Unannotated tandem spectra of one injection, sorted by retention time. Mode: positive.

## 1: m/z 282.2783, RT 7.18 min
100.0755 33
111.0796 15
151.1502 24
165.1597 22
195.1798 12
241.1206 21
243.0848 7
265.2540 53
282.2753 100

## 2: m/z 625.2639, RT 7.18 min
359.1501 31
387.1948 22
392.1945 21
407.2294 27
432.1802 22
450.2267 18
465.2230 22
503.2371 22
535.2402 26
623.6531 17
625.2606 100

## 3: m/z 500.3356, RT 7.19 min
135.1167 22
191.1047 17
197.1316 14
215.0674 16
215.0965 16
247.1277 14
267.1684 25
285.1833 23
286.6949 5
289.1573 16
313.1852 14
331.1888 100

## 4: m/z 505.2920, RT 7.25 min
307.1674 30
353.1690 38
355.1947 17
459.2914 8
500.1950 14
505.2993 100

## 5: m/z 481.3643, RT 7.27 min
316.3638 10
481.3647 100

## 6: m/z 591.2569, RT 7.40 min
299.7661 4
399.1659 8
404.1980 3
427.1938 8
429.1931 5
443.2180 8
445.2334 2
457.2065 15
458.2257 9
459.2007 4
459.2604 13
460.2195 9
460.2536 5
472.2253 4
474.2232 7
485.2393 11
487.2581 23
488.2304 8
490.2311 10
501.2124 6
532.2454 8
591.2507 100

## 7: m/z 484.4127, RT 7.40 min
91.0510 13
109.1022 17
115.0514 18
133.1068 9
134.0995 13
175.1474 15
189.1611 16
191.1729 33
192.0677 4
217.1979 23
235.2025 42
243.2086 17
407.3562 29
425.3739 76
443.3877 100

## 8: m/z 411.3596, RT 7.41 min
95.0883 58
99.9362 37
121.0994 28
123.1138 27
133.1045 20
147.1154 31
151.1184 27
163.1406 28
175.1426 56
187.1438 29
191.1768 71
193.1548 25
200.1462 19
203.1763 100
204.0633 23
204.1854 26
207.1756 55
215.1816 61
217.2037 28
221.1859 19
229.1956 19
243.2038 39
245.2216 54
257.2324 49
259.2419 31
271.2398 29
299.2844 28
393.3528 50

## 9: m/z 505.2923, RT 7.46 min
128.0348 9
308.1644 9
309.1932 33
310.1930 14
311.1905 7
354.1805 100
355.1830 43
488.3059 3
505.2963 10

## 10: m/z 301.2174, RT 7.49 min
149.0581 9
157.0630 15
159.0475 3
161.0569 9
165.0933 5
168.9884 13
171.0751 3
175.0713 11
189.0957 9
191.1062 16
196.0558 11
202.1115 10
205.1243 100
205.8565 2
217.1209 94
231.1417 39
243.1314 12
245.1477 21
283.2753 8
301.2171 79

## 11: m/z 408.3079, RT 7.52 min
81.0193 25
94.0266 8
95.0316 4
110.0178 8
122.0613 11
124.0382 10
136.0705 6
150.0973 9
150.1352 6
152.0692 11
163.0942 5
164.1088 5
185.1255 4
192.1328 5
205.1411 5
206.1484 19
208.1417 6
220.1672 8
221.1748 5
236.1595 48
236.1881 14
249.2354 5
250.1781 100
252.7439 5
266.1772 19
298.2538 5
362.3025 8
406.2884 5

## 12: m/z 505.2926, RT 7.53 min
307.1635 21
309.1840 8
348.7604 10
353.1774 10
355.1995 18
497.3215 8
505.2856 100

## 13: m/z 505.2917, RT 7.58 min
191.1075 4
262.8425 3
306.8637 3
308.1667 7
309.1874 6
310.1879 10
310.6818 3
311.7936 2
311.8954 2
325.0030 4
328.2005 4
353.1731 10
354.1784 31
355.1875 48
373.1827 1
499.5449 1
505.2953 100

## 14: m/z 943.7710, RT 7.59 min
292.5817 6
483.3875 100
484.3874 81
485.1124 7

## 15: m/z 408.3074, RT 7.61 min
81.0193 51
94.0245 8
113.0038 17
137.0949 6
150.0863 9
152.0657 25
157.1026 11
167.9174 4
178.0772 8
178.1196 5
178.1382 9
180.0991 3
191.1485 13
192.1337 5
203.1781 8
206.1476 19
208.0898 11
220.1600 50
221.1748 36
236.1614 73
248.1585 17
250.1750 100
250.2027 9
261.2557 5
266.1692 3
294.1545 8
294.1886 11
362.3029 43

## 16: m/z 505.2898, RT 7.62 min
95.0432 5
191.1045 3
203.1469 6
307.1734 7
309.1810 23
309.3654 3
310.1908 15
322.8130 4
353.1545 4
354.1786 25
355.1836 75
356.1866 8
356.8402 3
372.1807 2
387.1709 5
496.3637 6
505.2884 100

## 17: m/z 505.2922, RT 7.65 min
105.0703 2
293.9981 2
307.1564 1
308.1774 3
309.1770 1
310.1460 1
310.1915 1
342.1686 1
354.1813 7
355.1865 45
355.2427 3
356.1725 1
356.9195 1
358.6718 1
369.1652 2
499.1941 1
505.2886 100

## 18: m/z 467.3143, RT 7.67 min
116.8796 30
140.8139 9
184.0640 21
249.1413 4
251.1599 20
267.1304 24
309.1852 30
311.1937 21
325.1787 30
361.2555 25
379.2520 16
396.4263 11
421.3276 44
464.8243 22
467.3152 100

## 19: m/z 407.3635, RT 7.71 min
109.1022 10
133.1023 5
149.1284 7
175.1422 12
177.1421 12
209.1323 9
215.1840 9
250.1809 10
255.2055 11
269.2334 7
297.2570 24
325.2896 15
351.3080 12
365.3249 9
389.3218 11
407.3640 100

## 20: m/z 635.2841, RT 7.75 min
375.1478 11
402.1505 16
404.1903 10
405.2173 11
417.1663 9
419.2396 11
431.1972 14
433.2058 15
434.1787 12
441.1574 6
444.2033 18
445.2043 14
445.2379 12
447.1822 11
459.1963 25
460.2130 22
473.2586 4
474.2088 17
480.3734 15
490.1830 8
504.9359 6
505.2084 10
519.2458 8
547.2759 26
575.2653 33
608.3040 14
635.2922 100

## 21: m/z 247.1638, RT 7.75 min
95.0820 4
113.1467 3
121.0951 3
124.0858 100
159.1201 5
161.1376 4
165.1078 10
165.2057 2
175.1449 2
186.1385 5
189.1175 6
206.1349 6
229.1929 17

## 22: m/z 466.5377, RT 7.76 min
135.1144 12
397.2263 16
466.5373 100

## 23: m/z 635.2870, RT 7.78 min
312.1488 7
329.1886 6
375.1638 8
385.1640 5
387.1602 5
404.1549 6
405.1907 4
419.2077 3
419.2362 6
444.2240 5
450.1895 8
458.0267 4
459.2017 5
473.2247 7
474.2164 21
476.1787 6
477.1944 5
487.1997 7
491.2407 7
501.2490 4
505.2225 4
519.2104 6
519.2457 9
547.2682 12
575.2692 37
576.2697 5
607.3100 3
635.2828 100

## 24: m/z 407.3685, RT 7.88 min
111.1240 16
112.8596 10
147.1183 16
149.1289 8
175.1507 8
189.1263 9
201.1692 11
203.1843 18
211.1474 12
217.1964 19
217.7733 10
255.2173 16
271.2401 23
279.2054 13
295.2478 7
351.3017 5
361.8538 7
407.3669 100

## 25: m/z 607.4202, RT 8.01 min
177.0573 100
178.0538 12
321.1266 7
589.3860 11
589.5984 5

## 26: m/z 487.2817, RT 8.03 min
307.1662 6
309.1794 5
353.1717 100
353.2277 6
354.1818 4
371.1823 10
487.2827 66

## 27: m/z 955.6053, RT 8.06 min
307.1659 41
353.1648 30
354.1841 5
489.2974 100
489.4301 4
490.2921 14
490.8516 2
491.1600 3
507.3190 2
530.3206 2
955.6119 25

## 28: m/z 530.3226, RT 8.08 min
307.1619 27
308.1718 2
353.1701 41
371.1761 2
489.2975 100
490.3057 5
507.3124 3

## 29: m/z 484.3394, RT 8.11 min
137.1342 48
163.0866 10
197.0965 19
199.1071 4
215.1100 21
217.1130 12
224.1554 10
225.1240 23
243.1343 8
261.1017 6
267.1740 32
271.1712 8
285.1837 100
303.1952 30
331.1888 72
332.2030 4
348.2222 9

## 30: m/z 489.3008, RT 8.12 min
307.1669 18
353.1716 93
354.1726 4
371.1786 8
489.2972 100

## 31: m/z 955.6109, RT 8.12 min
161.1355 11
307.1659 12
353.1679 100
354.1728 7
355.1837 5
489.2928 75
490.3076 6
491.3426 6
686.9489 3
937.4785 5

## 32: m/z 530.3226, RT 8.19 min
307.1667 25
308.1646 5
353.1714 46
353.2079 5
371.1891 6
489.2415 5
489.2990 100
490.3071 3
492.3606 2

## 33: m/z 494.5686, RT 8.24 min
242.2863 8
490.9634 2
494.5639 100

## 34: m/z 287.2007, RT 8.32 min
81.0153 16
137.0603 13
155.0492 9
163.0716 31
175.0806 39
185.0988 14
188.0777 12
191.1085 30
202.0976 9
205.1244 100
217.1252 43
218.1369 30
227.1481 16
233.1557 18
241.0716 10
245.1513 41
245.1632 37
287.2021 62

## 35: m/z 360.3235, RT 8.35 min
356.0416 3
360.3225 100

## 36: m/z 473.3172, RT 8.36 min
249.0646 18
305.1288 29
308.2831 3
361.1963 100
416.8095 8
417.2494 75
421.4043 9
473.3112 72

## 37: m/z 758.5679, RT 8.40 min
184.0694 67
497.3438 23
547.4931 4
595.4675 29
758.5746 100

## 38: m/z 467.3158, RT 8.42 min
107.8476 11
215.1054 16
217.7609 9
225.1448 23
271.1615 22
275.1205 20
285.1838 75
331.1927 100
401.4532 15

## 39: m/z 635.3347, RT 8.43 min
145.0260 18
177.0540 24
307.1674 72
307.3693 6
307.8295 5
307.9062 8
308.1051 5
351.1558 16
353.0284 5
398.2337 21
617.4340 9
635.3292 100

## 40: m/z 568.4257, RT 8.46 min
81.0707 4
109.1023 4
123.0829 7
132.0911 6
133.1061 6
143.0807 4
145.1019 5
147.1132 4
157.1035 6
171.1152 5
171.1428 3
187.1435 12
196.1199 4
197.1274 8
198.1379 5
209.1316 11
211.1518 6
217.1542 4
221.1317 8
225.1687 5
235.1449 9
257.1339 3
265.1976 4
323.2534 5
338.2597 11
430.3228 4
476.3603 38
568.4265 100

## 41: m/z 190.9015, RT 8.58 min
149.1136 100

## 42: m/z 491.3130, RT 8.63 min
309.1869 43
355.1922 100
460.0709 3

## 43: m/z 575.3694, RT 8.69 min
163.1400 7
308.2341 11
309.1820 19
355.1904 3
575.3660 100

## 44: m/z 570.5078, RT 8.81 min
112.0793 21
262.2470 17
281.2782 10
298.2713 14
314.2632 11
552.5040 79
570.5133 100

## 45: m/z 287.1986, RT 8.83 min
149.0534 2
150.1427 4
159.8458 6
165.0858 8
185.0960 10
191.1064 39
200.1494 9
201.1632 8
204.7970 8
217.1221 31
231.1383 6
287.2020 100

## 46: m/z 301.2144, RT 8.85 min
129.0646 17
177.9685 4
178.0932 20
185.0902 16
189.1010 13
199.1098 14
205.1239 20
205.1524 8
219.1358 31
229.1233 12
231.1371 62
260.1709 18
301.2166 100

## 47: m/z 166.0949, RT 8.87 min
84.0490 2
124.0870 45
124.1132 5
125.0802 11
149.1065 2
151.8671 2
166.0975 100

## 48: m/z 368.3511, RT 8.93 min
86.0567 7
119.0431 6
268.2982 6
282.2791 9
282.3117 54
285.2629 5
298.3053 8
323.9396 6
326.3368 39
326.3701 11
326.7724 5
327.2254 3
368.3555 100

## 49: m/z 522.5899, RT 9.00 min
522.5034 15
522.5980 100
522.6488 11

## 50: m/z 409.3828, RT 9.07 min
123.1161 26
179.1694 19
201.1601 23
227.1867 28
245.2188 21
259.2483 32
325.2935 20
406.1190 16
409.3787 100

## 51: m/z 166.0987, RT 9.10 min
84.0491 4
88.9351 4
107.0457 6
108.0644 2
124.0878 93
125.0871 4
154.9648 4
166.0958 100

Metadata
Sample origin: Rosmarinus officinalis
Mass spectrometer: Maxis II qTOF
Material: leaf
Method: Maxis II qTOF
Setting: plant zone 9
Project: Rosmarinus officinalis - Rosemary plant - 3D molecular cartography
Keywords: Rosmary, 3d molecular cartography
MassIVE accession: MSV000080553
